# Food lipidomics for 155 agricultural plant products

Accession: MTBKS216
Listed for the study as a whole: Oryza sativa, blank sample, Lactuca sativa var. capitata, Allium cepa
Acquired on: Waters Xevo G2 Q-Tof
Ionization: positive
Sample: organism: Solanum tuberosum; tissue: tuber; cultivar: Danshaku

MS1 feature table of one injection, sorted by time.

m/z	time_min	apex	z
147.932	0.05	7.2e2	-
170.132	0.08	5.4e2	-
188.960	0.09	5.4e2	-
199.172	0.09	3.5e2	-
149.020	0.09	3.3e2	-
149.932	0.09	7.4e2	-
147.926	0.09	2.3e2	-
146.981	0.10	7.0e2	-
144.984	0.10	5.9e2	-
177.053	0.10	3.5e2	-
196.986	0.10	3.1e2	-
156.137	0.13	3.2e2	-
205.063	0.13	2.5e2	-
217.108	0.14	2.4e2	-
190.956	0.15	4.6e2	-
182.989	0.15	4.5e2	-
182.986	0.16	3.6e2	-
391.281	0.16	2.2e2	1
170.132	0.17	4.8e2	-
197.011	0.17	2.5e2	-
227.194	0.17	2.4e2	-
169.129	0.18	3.6e2	-
217.112	0.18	2.3e2	-
144.985	0.19	4.5e2	-
190.960	0.20	8.3e2	-
146.980	0.20	2.2e2	-
197.001	0.20	7.6e2	-
149.024	0.21	3.1e2	-
188.960	0.21	7.3e2	-
190.964	0.21	4.5e2	-
207.155	0.22	2.4e2	-
722.444	0.24	5.3e2	-
177.057	0.24	4.0e2	-
851.496	0.24	2.9e2	-
150.079	0.26	3.6e2	-
152.067	0.26	2.2e2	-
287.135	0.27	7.6e2	-
195.123	0.27	6.8e2	-
425.157	0.27	6.0e2	1
136.075	0.27	4.5e2	-
145.050	0.27	4.2e2	-
199.173	0.27	4.2e2	-
207.132	0.27	3.0e2	-
151.101	0.27	2.6e2	-
176.091	0.27	2.2e2	-
136.063	0.28	7.7e2	-
243.050	0.28	6.4e2	-
147.936	0.28	3.8e2	-
127.039	0.28	2.6e2	-
852.397	0.28	2.3e2	-
145.054	0.28	2.2e2	-
409.193	0.28	2.2e2	-
147.067	0.29	6.8e2	-
182.083	0.29	6.1e2	-
157.085	0.29	5.7e2	-
258.115	0.29	5.7e2	-
117.091	0.29	3.5e2	-
165.060	0.29	3.4e2	-
170.082	0.30	5.1e2	-
273.100	0.30	4.9e2	-
266.159	0.30	4.6e2	-
133.062	0.30	3.4e2	-
170.130	0.31	4.8e2	-
101.061	0.31	3.9e2	-
207.140	0.32	3.6e2	-
155.969	0.32	3.4e2	-
332.140	0.32	3.1e2	-
147.074	0.33	6.6e2	-
235.157	0.33	2.6e2	-
464.256	0.33	2.3e2	-
209.151	0.35	2.7e2	-
155.106	0.36	2.8e2	-
172.138	0.36	3.9e2	-
155.113	0.36	3.2e2	-
164.037	0.36	3.0e2	-
207.160	0.36	2.9e2	-
183.144	0.36	2.9e2	-
163.134	0.37	5.8e2	-
149.025	0.37	4.0e2	-
199.168	0.37	2.9e2	-
144.988	0.37	2.4e2	-
209.151	0.38	2.7e2	-
869.493	0.38	2.5e2	-
197.002	0.39	7.8e2	-
155.977	0.39	2.6e2	-
171.153	0.39	5.2e2	-
128.108	0.39	2.4e2	-
291.195	0.40	2.9e2	-
149.937	0.41	3.7e2	-
144.985	0.41	3.5e2	-
226.179	0.41	4.2e2	-
149.927	0.41	4.1e2	-
275.200	0.41	2.2e2	-
205.147	0.42	3.0e2	-
128.105	0.43	2.7e2	-
146.982	0.43	2.3e2	-
144.983	0.44	7.6e2	-
226.186	0.44	3.4e2	-
147.936	0.45	5.5e2	-
146.978	0.45	2.6e2	-
205.144	0.45	2.4e2	-
155.978	0.45	5.6e2	-
173.109	0.46	4.7e2	-
152.082	0.46	2.2e2	-
129.103	0.46	3.5e2	-
197.000	0.47	8.1e2	-
190.956	0.47	6.1e2	-
146.982	0.48	3.4e2	-
391.283	0.48	2.3e2	-
255.160	0.48	5.6e2	-
149.025	0.48	2.9e2	-
295.223	0.48	2.8e2	-
147.932	0.49	7.0e2	-
171.146	0.49	7.9e2	-
170.131	0.49	4.9e2	-
199.170	0.49	3.5e2	-
171.150	0.50	7.2e2	-
190.961	0.50	5.2e2	-
213.188	0.51	2.7e2	-
190.957	0.53	5.8e2	-
251.185	0.53	3.7e2	-
169.134	0.53	2.2e2	-
155.107	0.55	5.0e2	-
144.985	0.55	6.0e2	-
173.119	0.56	4.3e2	-
171.150	0.56	7.6e2	-
149.022	0.56	3.0e2	-
241.209	0.56	2.4e2	-
255.160	0.56	3.3e2	-
182.985	0.57	7.3e2	-
155.975	0.57	4.2e2	-
293.208	0.57	3.7e2	-
295.226	0.59	3.7e2	-
391.288	0.59	2.9e2	-
149.933	0.59	7.4e2	-
182.993	0.60	4.3e2	-
173.151	0.60	2.2e2	-
190.960	0.61	5.8e2	-
207.161	0.61	2.8e2	-
301.211	0.62	2.9e2	-
155.108	0.62	2.6e2	-
199.171	0.62	2.5e2	-
171.139	0.63	6.9e2	-
170.130	0.64	4.7e2	-
149.029	0.65	2.8e2	-
144.985	0.65	3.9e2	-
293.210	0.65	2.7e2	-
147.933	0.65	8.0e2	-
190.961	0.65	5.4e2	-
275.203	0.65	2.6e2	-
169.137	0.66	2.5e2	-
171.149	0.66	7.5e2	-
207.161	0.66	2.6e2	-
144.981	0.67	4.6e2	-
128.110	0.67	2.9e2	-
111.089	0.67	2.6e2	-
190.957	0.68	6.2e2	-
155.968	0.68	3.9e2	-
207.169	0.68	2.2e2	-
288.290	0.69	4.6e2	-
194.121	0.71	2.5e2	-
182.986	0.72	3.4e2	-
129.105	0.72	2.4e2	-
188.960	0.72	6.9e2	-
183.150	0.72	2.8e2	-
157.130	0.72	2.3e2	-
200.237	0.72	2.2e2	-
149.935	0.75	7.2e2	-
171.150	0.75	7.4e2	-
155.977	0.75	4.9e2	-
147.929	0.76	7.1e2	-
129.100	0.76	2.6e2	-
288.288	0.77	7.6e2	-
195.133	0.77	2.2e2	-
207.160	0.78	3.8e2	-
190.959	0.78	7.0e2	-
213.186	0.78	2.4e2	-
170.125	0.78	5.3e2	-
188.962	0.79	6.5e2	-
170.132	0.79	4.1e2	-
182.991	0.79	5.2e2	-
199.174	0.79	2.6e2	-
188.957	0.80	8.1e2	-
171.145	0.81	6.4e2	-
155.976	0.82	3.6e2	-
301.230	0.82	2.2e2	-
146.980	0.83	5.6e2	-
171.153	0.83	5.0e2	-
182.984	0.83	3.0e2	-
149.025	0.83	2.4e2	-
146.984	0.83	2.3e2	-
155.974	0.84	3.5e2	-
277.212	0.84	3.0e2	-
207.162	0.84	2.2e2	-
295.224	0.85	7.0e2	-
144.979	0.85	4.8e2	-
188.959	0.86	8.1e2	-
149.023	0.86	4.0e2	-
277.215	0.87	3.1e2	-
244.264	0.87	2.5e2	-
